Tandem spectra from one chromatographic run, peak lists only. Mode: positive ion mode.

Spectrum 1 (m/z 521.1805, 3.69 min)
# over 50%
121.028
# 15 to 50%
368.125 / 383.147
# 4 to 15%
167.070 / 229.085 / 263.106 / 291.101 / 308.104 / 337.106 / 353.101

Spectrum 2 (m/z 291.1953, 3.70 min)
# over 50%
79.055 / 81.070 / 107.086 / 119.085 / 133.101 / 135.080 / 149.096 / 161.096 / 245.190 / 273.184

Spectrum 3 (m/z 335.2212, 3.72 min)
# over 50%
151.075
# 15 to 50%
137.060 / 303.156
# 4 to 15%
81.070 / 95.086 / 107.086 / 121.101 / 163.075 / 177.091 / 335.220

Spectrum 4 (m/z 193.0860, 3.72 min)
# over 50%
105.070 / 119.049 / 133.065 / 161.060
# 15 to 50%
107.086 / 135.117
# 4 to 15%
93.070 / 133.101 / 175.148 / 193.085

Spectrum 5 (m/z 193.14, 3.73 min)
# over 50%
119.049
# 15 to 50%
120.052
# 4 to 15%
100.076 / 193.142
# up to 4%
72.045 / 91.054 / 109.065

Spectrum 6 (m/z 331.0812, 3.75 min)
# over 50%
316.057 / 331.081
# 15 to 50%
182.021 / 200.032
# 4 to 15%
197.044 / 298.048 / 317.061
# up to 4%
81.070 / 121.029 / 285.853

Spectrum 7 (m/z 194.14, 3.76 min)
# over 50%
119.049 / 120.053
# 4 to 15%
72.045 / 100.076 / 101.079 / 121.055
# up to 4%
73.048 / 91.054 / 110.068

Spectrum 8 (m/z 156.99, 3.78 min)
# over 50%
106.992 / 115.964 / 125.003
# 15 to 50%
74.938 / 97.008 / 133.975
# 4 to 15%
78.997 / 92.948 / 110.071 / 126.955

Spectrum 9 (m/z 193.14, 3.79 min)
# over 50%
119.049
# 15 to 50%
120.052
# 4 to 15%
72.045 / 100.076 / 193.142
# up to 4%
91.054 / 107.086 / 109.065 / 135.117 / 175.148

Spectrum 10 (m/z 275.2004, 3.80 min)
# over 50%
81.070 / 95.086 / 105.070 / 107.086 / 119.086 / 121.101 / 133.101 / 135.080 / 275.200
# 15 to 50%
257.190

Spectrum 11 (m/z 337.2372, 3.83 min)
# over 50%
135.080
# 15 to 50%
93.070 / 95.086 / 107.086 / 109.101 / 121.101 / 135.116 / 147.117 / 149.096 / 337.237

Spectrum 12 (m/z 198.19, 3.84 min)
# over 50%
165.054
# 15 to 50%
166.058
# 4 to 15%
74.097 / 83.086
# up to 4%
55.055 / 69.070 / 81.070 / 97.101 / 100.076 / 167.060

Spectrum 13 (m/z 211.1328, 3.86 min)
# over 50%
81.034
# 15 to 50%
55.055 / 67.055 / 79.055 / 81.070 / 83.050 / 83.086 / 91.055 / 95.049 / 105.070

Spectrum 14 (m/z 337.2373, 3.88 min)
# over 50%
135.080
# 15 to 50%
81.070 / 95.086 / 107.086 / 109.101 / 121.101 / 135.117 / 147.117 / 149.096 / 337.237

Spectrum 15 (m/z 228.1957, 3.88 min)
# over 50%
95.086 / 109.101
# 15 to 50%
55.055 / 67.055 / 69.070 / 81.070 / 83.086 / 97.101 / 133.101 / 175.148

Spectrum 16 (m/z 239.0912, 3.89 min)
# over 50%
179.070
# 15 to 50%
147.044 / 151.075 / 164.047 / 207.065
# 4 to 15%
180.073 / 193.049 / 196.072 / 208.072 / 239.092

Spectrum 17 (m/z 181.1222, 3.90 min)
# over 50%
111.044 / 135.117 / 181.122
# 15 to 50%
107.086 / 116.972 / 121.101 / 125.060 / 135.080 / 145.101 / 163.111

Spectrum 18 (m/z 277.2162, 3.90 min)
# over 50%
81.070 / 93.070 / 95.086 / 107.086 / 121.101 / 135.117 / 277.216
# 15 to 50%
67.055 / 79.055 / 149.132

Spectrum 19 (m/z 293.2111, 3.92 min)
# over 50%
95.049 / 151.112 / 293.210
# 15 to 50%
55.055 / 67.055 / 81.070 / 93.070 / 95.086 / 107.086 / 163.111

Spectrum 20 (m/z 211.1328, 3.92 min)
# over 50%
81.034
# 15 to 50%
55.055 / 67.055 / 79.055 / 81.070 / 83.050 / 83.086 / 91.055 / 95.049 / 105.070

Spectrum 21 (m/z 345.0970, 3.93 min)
# over 50%
315.049 / 330.073 / 345.096
# 15 to 50%
196.036 / 312.062
# 4 to 15%
121.029 / 183.028 / 299.055 / 313.067 / 331.076

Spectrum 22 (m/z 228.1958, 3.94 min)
# over 50%
95.086 / 109.101
# 15 to 50%
55.055 / 67.055 / 69.070 / 81.070 / 83.086 / 97.101 / 133.101 / 175.148

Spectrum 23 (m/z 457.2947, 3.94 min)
# over 50%
55.019 / 111.081 / 139.075 / 277.216
# 15 to 50%
95.086 / 107.086 / 109.101 / 119.086 / 121.101 / 133.101

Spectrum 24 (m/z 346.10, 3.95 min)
# over 50%
312.062 / 315.050 / 330.073
# 15 to 50%
196.036 / 199.023 / 299.055 / 313.066 / 316.053 / 331.076 / 346.100

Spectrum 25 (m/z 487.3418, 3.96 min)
# over 50%
423.326
# 15 to 50%
95.086 / 107.086 / 109.101 / 119.085 / 121.101 / 159.117 / 161.132 / 185.132 / 424.328

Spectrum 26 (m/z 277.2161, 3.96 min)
# over 50%
79.055 / 81.070 / 93.070 / 95.086 / 107.086 / 109.101 / 121.101 / 135.117 / 147.117 / 277.216

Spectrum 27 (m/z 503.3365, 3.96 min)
# over 50%
467.315 / 485.328
# 15 to 50%
95.086 / 109.101 / 121.101 / 133.101 / 175.112 / 381.279 / 397.308
# 4 to 15%
159.117

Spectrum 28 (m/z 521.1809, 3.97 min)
# over 50%
121.028
# 15 to 50%
107.049 / 167.070 / 231.101 / 291.100 / 337.105 / 353.101 / 368.124 / 383.148
# 4 to 15%
308.103

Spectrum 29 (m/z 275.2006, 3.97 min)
# over 50%
105.070 / 119.086 / 133.101 / 147.117 / 275.200
# 15 to 50%
67.055 / 81.070 / 91.054 / 93.070 / 145.101

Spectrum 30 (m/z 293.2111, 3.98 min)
# over 50%
151.112 / 293.211
# 15 to 50%
67.055 / 71.086 / 81.070 / 93.070 / 95.050 / 95.086 / 107.086 / 109.101

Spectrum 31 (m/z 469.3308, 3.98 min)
# over 50%
305.211
# 15 to 50%
121.101 / 287.200 / 423.325
# 4 to 15%
95.086 / 119.086 / 203.143 / 215.143 / 269.189 / 306.214

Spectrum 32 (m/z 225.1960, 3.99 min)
# over 50%
100.112 / 225.196
# 15 to 50%
143.118
# 4 to 15%
61.040 / 83.086
# up to 4%
55.055 / 81.070 / 101.116 / 156.975 / 220.906

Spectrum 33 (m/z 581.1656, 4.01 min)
# over 50%
467.112
# 15 to 50%
169.049 / 183.065 / 193.049 / 361.071 / 443.113 / 468.115 / 485.123 / 489.115 / 504.141

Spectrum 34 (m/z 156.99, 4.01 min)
# over 50%
106.992 / 115.964 / 125.002
# 15 to 50%
74.938 / 97.008 / 133.974
# 4 to 15%
78.997 / 92.948 / 102.092 / 126.955

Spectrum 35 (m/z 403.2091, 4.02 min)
# over 50%
95.086 / 98.113 / 105.071 / 118.834 / 123.081 / 190.806 / 345.167

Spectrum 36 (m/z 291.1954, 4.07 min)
# over 50%
81.070 / 119.086 / 135.080 / 145.101 / 147.080
# 15 to 50%
93.070 / 107.086 / 109.065 / 131.086 / 273.184

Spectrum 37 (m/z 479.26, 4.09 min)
# over 50%
255.095 / 256.098
# 15 to 50%
257.100
# 4 to 15%
98.021 / 198.074 / 245.152
# up to 4%
180.063 / 199.077 / 246.154

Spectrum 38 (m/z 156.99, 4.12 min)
# over 50%
106.992 / 115.964 / 125.002
# 15 to 50%
74.938 / 97.008 / 133.974
# 4 to 15%
72.938 / 78.997 / 92.948 / 126.955

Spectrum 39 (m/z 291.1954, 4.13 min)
# over 50%
67.055 / 79.055 / 81.070 / 107.086 / 119.085 / 131.085 / 135.080 / 145.101 / 147.080
# 15 to 50%
97.101

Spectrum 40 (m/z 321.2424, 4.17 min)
# over 50%
95.086 / 107.086 / 109.101 / 121.101 / 321.242
# 15 to 50%
81.070 / 93.070 / 111.081 / 123.080 / 133.101

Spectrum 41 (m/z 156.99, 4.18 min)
# over 50%
106.992 / 115.964 / 125.003
# 15 to 50%
74.938 / 97.008 / 133.974
# 4 to 15%
53.940 / 78.997 / 92.948 / 126.955

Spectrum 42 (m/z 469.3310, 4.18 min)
# over 50%
287.200 / 305.211
# 15 to 50%
119.085 / 121.101 / 133.101 / 135.081 / 173.133 / 201.127 / 203.143 / 269.190

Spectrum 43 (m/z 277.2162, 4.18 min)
# over 50%
79.055 / 81.070 / 93.070 / 95.086 / 107.086 / 121.101 / 135.117 / 149.132 / 277.216
# 15 to 50%
67.055

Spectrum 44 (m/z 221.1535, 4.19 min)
# over 50%
93.070 / 107.086
# 15 to 50%
79.055 / 81.070 / 95.049 / 95.086 / 105.070 / 119.086 / 161.132 / 221.153

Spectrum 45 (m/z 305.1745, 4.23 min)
# over 50%
57.034 / 81.070 / 93.070 / 95.049 / 107.086 / 109.065 / 135.080 / 151.076 / 175.076 / 287.164

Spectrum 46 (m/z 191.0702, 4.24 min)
# over 50%
103.054 / 118.041 / 131.049 / 149.023 / 176.047 / 191.070
# 15 to 50%
107.086 / 130.041 / 148.052 / 163.075

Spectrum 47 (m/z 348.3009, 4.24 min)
# over 50%
60.056
# 15 to 50%
69.070 / 81.070 / 93.070 / 194.165
# 4 to 15%
107.086 / 135.117 / 196.181 / 330.290 / 348.300

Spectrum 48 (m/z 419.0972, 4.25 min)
# over 50%
389.050
# 15 to 50%
375.071 / 404.073
# 4 to 15%
106.065 / 343.044 / 361.056 / 371.039 / 390.053 / 419.096
# up to 4%
374.027

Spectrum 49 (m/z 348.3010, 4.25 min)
# over 50%
60.056
# 15 to 50%
69.070 / 81.070 / 93.070 / 194.165
# 4 to 15%
72.056 / 95.086 / 107.086 / 135.117 / 196.181

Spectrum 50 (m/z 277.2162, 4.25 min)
# over 50%
67.055 / 79.055 / 81.070 / 93.070 / 95.086 / 107.086 / 121.101 / 135.117 / 137.060 / 277.216

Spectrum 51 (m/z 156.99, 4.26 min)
# over 50%
115.964 / 125.003
# 15 to 50%
74.938 / 97.008 / 106.992 / 133.974
# 4 to 15%
78.997 / 92.948 / 126.956
# up to 4%
113.964

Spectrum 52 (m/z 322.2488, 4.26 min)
# over 50%
60.056 / 93.070 / 170.128
# 15 to 50%
81.070 / 107.086 / 135.117 / 194.165 / 304.238 / 322.248
# 4 to 15%
111.080

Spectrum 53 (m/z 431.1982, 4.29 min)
# over 50%
220.087 / 313.144 / 431.197
# 15 to 50%
237.113
# 4 to 15%
195.091 / 221.090 / 314.148
# up to 4%
119.060 / 238.116

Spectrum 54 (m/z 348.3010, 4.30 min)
# over 50%
60.056
# 15 to 50%
69.070 / 81.070 / 93.070 / 194.165
# 4 to 15%
72.056 / 95.086 / 107.086 / 135.117 / 348.300

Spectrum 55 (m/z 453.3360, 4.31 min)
# over 50%
107.086 / 109.101 / 119.086 / 121.101 / 133.101 / 147.117 / 159.117 / 161.132 / 173.132 / 187.148

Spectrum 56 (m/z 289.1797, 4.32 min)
# over 50%
289.179
# 15 to 50%
57.034 / 159.080
# 4 to 15%
67.055 / 81.070 / 107.086 / 119.086 / 135.080 / 233.153 / 271.169

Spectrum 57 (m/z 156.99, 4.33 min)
# over 50%
115.964 / 125.003
# 15 to 50%
74.938 / 97.008 / 106.992 / 133.975
# 4 to 15%
78.998 / 92.948 / 110.071 / 126.955

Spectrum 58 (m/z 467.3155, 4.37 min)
# over 50%
303.195
# 15 to 50%
163.112 / 304.198
# 4 to 15%
95.086 / 109.101 / 119.086 / 121.101 / 203.143 / 285.185 / 449.304

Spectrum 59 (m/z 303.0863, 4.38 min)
# over 50%
303.086
# 15 to 50%
243.065 / 271.060 / 288.063
# 4 to 15%
163.111 / 241.235
# up to 4%
121.101 / 208.883 / 272.064 / 289.065

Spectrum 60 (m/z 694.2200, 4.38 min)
# over 50%
694.219
# 4 to 15%
108.130 / 110.925 / 208.223

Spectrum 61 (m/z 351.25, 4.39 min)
# over 50%
60.056 / 81.070 / 93.070 / 95.086 / 107.086 / 119.086 / 133.101 / 135.117 / 147.117 / 259.206

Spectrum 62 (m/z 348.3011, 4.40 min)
# over 50%
60.056
# 15 to 50%
69.070 / 81.070 / 85.065 / 93.070
# 4 to 15%
72.056 / 95.086 / 107.086 / 135.117 / 196.181

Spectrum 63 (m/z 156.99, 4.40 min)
# over 50%
115.964 / 125.003
# 15 to 50%
74.938 / 97.008 / 106.992 / 133.975
# 4 to 15%
78.998 / 92.948 / 126.955
# up to 4%
110.071

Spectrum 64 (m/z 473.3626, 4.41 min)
# over 50%
95.086 / 109.101 / 121.101 / 123.117 / 133.101 / 149.096 / 437.342 / 455.352
# 15 to 50%
107.086 / 163.112

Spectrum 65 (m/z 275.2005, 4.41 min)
# over 50%
93.070 / 95.086 / 105.070 / 119.086 / 133.101 / 147.117 / 159.117 / 173.132 / 275.200
# 15 to 50%
81.070

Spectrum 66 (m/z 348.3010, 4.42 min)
# over 50%
60.056
# 15 to 50%
69.070 / 81.070 / 85.065 / 93.070 / 194.165 / 348.300
# 4 to 15%
95.086 / 107.086 / 196.181

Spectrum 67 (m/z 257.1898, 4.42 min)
# over 50%
121.101
# 15 to 50%
109.101 / 135.080 / 157.101 / 173.132 / 199.148 / 257.190
# 4 to 15%
107.086 / 119.086 / 145.101

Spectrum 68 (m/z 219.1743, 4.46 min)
# over 50%
219.174
# 15 to 50%
203.143
# 4 to 15%
81.070 / 107.086 / 145.101 / 159.117
# up to 4%
121.101 / 134.956 / 161.132 / 201.163

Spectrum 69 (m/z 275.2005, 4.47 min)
# over 50%
64.051 / 105.070 / 119.086 / 133.101 / 147.116 / 275.200
# 15 to 50%
81.070 / 91.055 / 93.070 / 107.086

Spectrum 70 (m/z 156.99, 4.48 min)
# over 50%
115.964 / 125.003
# 15 to 50%
74.938 / 97.008 / 106.992 / 133.975
# 4 to 15%
78.997 / 92.948
# up to 4%
110.071 / 126.956

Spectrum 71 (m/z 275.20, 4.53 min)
# over 50%
105.070 / 119.086 / 133.101 / 147.116 / 275.200
# 15 to 50%
81.070 / 91.055 / 93.070 / 95.086 / 159.117

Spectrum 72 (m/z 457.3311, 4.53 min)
# over 50%
85.065 / 95.086 / 107.086 / 119.086 / 121.101 / 133.101 / 145.101 / 147.117 / 159.117 / 161.132

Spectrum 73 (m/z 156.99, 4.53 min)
# over 50%
115.964 / 125.003
# 15 to 50%
74.938 / 97.008 / 106.992 / 133.975
# 4 to 15%
78.997 / 92.948
# up to 4%
110.071 / 126.955

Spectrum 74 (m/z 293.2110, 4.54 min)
# over 50%
71.086 / 151.112
# 15 to 50%
67.055 / 69.070 / 93.070 / 95.049 / 95.086 / 107.049 / 163.111 / 177.127

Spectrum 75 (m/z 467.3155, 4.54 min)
# over 50%
303.195
# 15 to 50%
119.085 / 133.101 / 203.143 / 285.185
# 4 to 15%
95.086 / 107.086 / 109.101 / 267.175 / 304.199

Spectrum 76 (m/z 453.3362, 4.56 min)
# over 50%
95.086 / 107.086 / 119.086 / 121.101 / 133.101 / 145.101 / 159.117 / 187.148 / 189.164 / 201.163

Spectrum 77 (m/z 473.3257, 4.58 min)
# over 50%
95.086 / 109.101 / 119.085 / 121.101 / 123.117 / 437.302
# 15 to 50%
81.070 / 107.086 / 133.101 / 135.117

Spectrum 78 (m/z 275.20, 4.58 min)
# over 50%
105.070 / 119.086 / 133.101 / 147.117 / 275.200
# 15 to 50%
67.055 / 81.070 / 93.070 / 95.086 / 145.101

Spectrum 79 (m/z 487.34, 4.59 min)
# over 50%
469.332
# 15 to 50%
95.086 / 109.101 / 123.117 / 133.101 / 135.117 / 149.096 / 177.127 / 451.321 / 487.337

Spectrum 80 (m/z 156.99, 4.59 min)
# over 50%
115.964 / 125.003
# 15 to 50%
74.938 / 97.008 / 106.992 / 133.975
# 4 to 15%
78.997 / 92.948
# up to 4%
73.029 / 110.071

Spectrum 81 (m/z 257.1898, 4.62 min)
# over 50%
121.101
# 15 to 50%
119.086 / 145.101 / 157.101 / 173.133 / 199.148 / 257.190
# 4 to 15%
109.101 / 135.080 / 239.179

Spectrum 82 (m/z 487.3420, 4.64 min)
# over 50%
469.331
# 15 to 50%
149.096 / 163.112 / 177.127 / 217.158 / 405.315 / 423.327 / 451.321 / 470.335 / 487.344

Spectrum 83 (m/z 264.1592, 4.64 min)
# over 50%
123.044 / 166.050
# 15 to 50%
57.071 / 95.049 / 149.023 / 264.159
# 4 to 15%
93.034 / 111.044 / 124.047 / 167.053

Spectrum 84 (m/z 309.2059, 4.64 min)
# over 50%
113.060
# 15 to 50%
57.034 / 81.070 / 85.065 / 95.049 / 109.065 / 135.080
# 4 to 15%
67.055 / 93.070 / 119.086

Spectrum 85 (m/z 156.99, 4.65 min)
# over 50%
115.964 / 125.003
# 15 to 50%
74.938 / 97.008 / 106.992 / 133.975
# 4 to 15%
78.997 / 92.948
# up to 4%
113.964 / 126.956

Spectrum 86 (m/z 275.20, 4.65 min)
# over 50%
91.055 / 105.070 / 119.086 / 133.101 / 147.117 / 275.200
# 15 to 50%
81.070 / 93.070 / 95.086 / 145.101

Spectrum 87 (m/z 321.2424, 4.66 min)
# over 50%
285.221
# 15 to 50%
81.070 / 95.086 / 109.101 / 153.127 / 175.112 / 227.179 / 267.210 / 303.122 / 303.232

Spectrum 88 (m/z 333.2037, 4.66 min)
# over 50%
333.203
# 15 to 50%
81.070
# 4 to 15%
83.086 / 93.070 / 95.050 / 105.070 / 121.102 / 173.132 / 179.067 / 190.995

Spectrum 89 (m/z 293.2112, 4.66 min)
# over 50%
81.070 / 93.070 / 95.086 / 109.065 / 109.101 / 133.101
# 15 to 50%
67.055 / 107.086 / 119.086 / 151.112

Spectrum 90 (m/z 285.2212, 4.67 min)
# over 50%
285.221
# 15 to 50%
95.086 / 131.086 / 143.085 / 145.101 / 171.116 / 211.148 / 227.179 / 229.159 / 267.210

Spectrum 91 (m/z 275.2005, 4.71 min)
# over 50%
105.070 / 119.086 / 133.101 / 147.117 / 275.200
# 15 to 50%
81.070 / 91.054 / 93.070 / 95.086 / 145.101

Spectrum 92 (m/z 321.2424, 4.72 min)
# over 50%
285.221
# 15 to 50%
95.086 / 109.102 / 145.101 / 153.127 / 171.116 / 175.111 / 183.116 / 227.179 / 267.210

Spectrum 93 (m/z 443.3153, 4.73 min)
# over 50%
397.310
# 15 to 50%
95.086 / 109.101 / 121.101 / 133.101 / 289.217 / 398.313
# 4 to 15%
107.086 / 119.086 / 135.117

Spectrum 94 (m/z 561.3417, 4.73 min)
# over 50%
561.339
# 15 to 50%
445.254
# 4 to 15%
229.120 / 261.147 / 313.177 / 345.202 / 356.441 / 401.230 / 429.259 / 529.309

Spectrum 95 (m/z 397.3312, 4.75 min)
# over 50%
57.071 / 67.055 / 81.070 / 95.086 / 121.101
# 15 to 50%
69.070 / 83.086 / 93.070 / 107.086 / 109.101

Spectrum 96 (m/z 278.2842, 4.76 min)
# over 50%
278.284
# 15 to 50%
67.055 / 81.070 / 95.086
# 4 to 15%
55.055 / 69.070 / 83.086 / 109.101 / 112.112 / 154.159

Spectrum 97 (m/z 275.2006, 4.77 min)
# over 50%
105.070 / 119.086 / 133.101 / 147.117 / 275.200
# 15 to 50%
81.070 / 91.054 / 93.070 / 95.086 / 107.086

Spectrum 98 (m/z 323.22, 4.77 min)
# over 50%
323.221
# 15 to 50%
305.211
# 4 to 15%
81.070 / 93.070 / 95.086 / 109.101 / 135.080 / 136.084 / 221.154 / 277.215

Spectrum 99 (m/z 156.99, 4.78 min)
# over 50%
115.964
# 15 to 50%
74.938 / 97.008 / 106.992 / 125.003 / 133.975
# 4 to 15%
78.997 / 92.948
# up to 4%
72.938 / 110.072

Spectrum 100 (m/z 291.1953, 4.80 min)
# over 50%
291.195
# 15 to 50%
67.055 / 79.055 / 81.070 / 93.070 / 95.086 / 107.085 / 109.029 / 109.101 / 273.182

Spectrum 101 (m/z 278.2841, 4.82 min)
# over 50%
278.284
# 15 to 50%
67.055 / 81.070 / 95.086 / 109.101
# 4 to 15%
55.055 / 64.053 / 69.070 / 83.086 / 149.024

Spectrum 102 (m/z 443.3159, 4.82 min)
# over 50%
397.310
# 15 to 50%
95.086 / 107.086 / 109.101 / 121.101 / 135.117 / 356.270 / 369.277 / 398.314 / 443.322

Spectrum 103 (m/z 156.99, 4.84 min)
# over 50%
115.964
# 15 to 50%
74.938 / 106.992 / 125.002 / 133.975
# 4 to 15%
78.997 / 92.948 / 97.008
# up to 4%
72.938 / 110.071

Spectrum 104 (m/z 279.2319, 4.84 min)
# over 50%
67.055 / 81.070 / 95.086
# 15 to 50%
69.070 / 93.070 / 107.086 / 109.101 / 121.101 / 135.117 / 149.023

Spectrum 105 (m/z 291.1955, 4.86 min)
# over 50%
57.071 / 85.065
# 15 to 50%
67.055 / 95.049 / 109.101 / 119.086 / 137.096 / 163.111 / 207.138 / 291.195

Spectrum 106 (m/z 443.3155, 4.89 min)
# over 50%
397.310
# 15 to 50%
107.086 / 121.101 / 135.117 / 398.315 / 443.317
# 4 to 15%
95.086 / 109.101 / 289.215 / 356.271

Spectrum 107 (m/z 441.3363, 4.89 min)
# over 50%
95.086 / 107.086 / 109.101 / 121.101 / 123.117 / 133.101 / 135.117 / 147.117 / 161.132 / 175.148

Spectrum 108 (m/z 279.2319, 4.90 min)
# over 50%
67.055 / 81.070 / 95.086
# 15 to 50%
71.086 / 93.070 / 107.086 / 109.101 / 121.101 / 123.117 / 149.023

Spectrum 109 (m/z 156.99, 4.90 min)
# over 50%
115.964
# 15 to 50%
74.938 / 106.992 / 125.003 / 133.975
# 4 to 15%
78.997 / 92.948 / 97.008
# up to 4%
110.072 / 113.964

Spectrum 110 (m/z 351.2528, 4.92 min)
# over 50%
81.070 / 93.070 / 107.086 / 119.086 / 121.101 / 133.101 / 135.117 / 147.117 / 161.132 / 259.205

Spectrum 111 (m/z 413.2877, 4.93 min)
# over 50%
413.287
# 15 to 50%
95.086
# 4 to 15%
81.070 / 93.070 / 107.086 / 119.086 / 121.101 / 133.102 / 135.117 / 189.164

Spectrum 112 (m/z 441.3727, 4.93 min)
# over 50%
95.086 / 121.101
# 15 to 50%
81.070 / 107.086 / 109.101 / 119.085 / 133.101 / 135.117 / 149.132 / 161.132

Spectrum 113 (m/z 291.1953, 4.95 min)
# over 50%
71.086 / 99.081 / 291.195
# 15 to 50%
81.070 / 95.049 / 95.086 / 151.111 / 175.111 / 193.122 / 245.189

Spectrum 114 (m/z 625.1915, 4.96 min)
# over 50%
169.049 / 183.065 / 377.065 / 441.124 / 469.128 / 487.138 / 547.159
# 15 to 50%
193.049 / 529.149 / 565.170

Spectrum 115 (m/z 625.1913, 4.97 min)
# over 50%
169.049 / 183.065 / 193.049 / 377.065 / 441.124 / 469.128 / 487.138
# 15 to 50%
470.131 / 529.149 / 547.159

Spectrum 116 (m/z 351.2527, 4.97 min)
# over 50%
93.070 / 105.070 / 107.086 / 119.086 / 121.101 / 133.101 / 135.117 / 147.117 / 161.132 / 259.205

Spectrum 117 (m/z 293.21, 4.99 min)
# over 50%
151.112
# 15 to 50%
293.210
# 4 to 15%
57.070 / 71.086 / 81.070 / 85.065 / 93.070 / 95.050 / 95.086 / 152.115

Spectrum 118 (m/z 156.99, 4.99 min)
# over 50%
115.964
# 15 to 50%
74.938 / 106.992 / 125.002 / 133.974
# 4 to 15%
78.997 / 92.948 / 97.008
# up to 4%
110.071 / 113.964

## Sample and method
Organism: Euphorbiaceae
MS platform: Q-Exactive Plus
Preparation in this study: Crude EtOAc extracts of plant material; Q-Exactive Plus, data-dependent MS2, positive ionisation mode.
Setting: New Caledonia
Extract: ethyl acetate
Material: plant crude extract
Method: Q-Exactive Plus, ddMS2, positive mode
Title: New Caledonian Euphorbiaceae part1
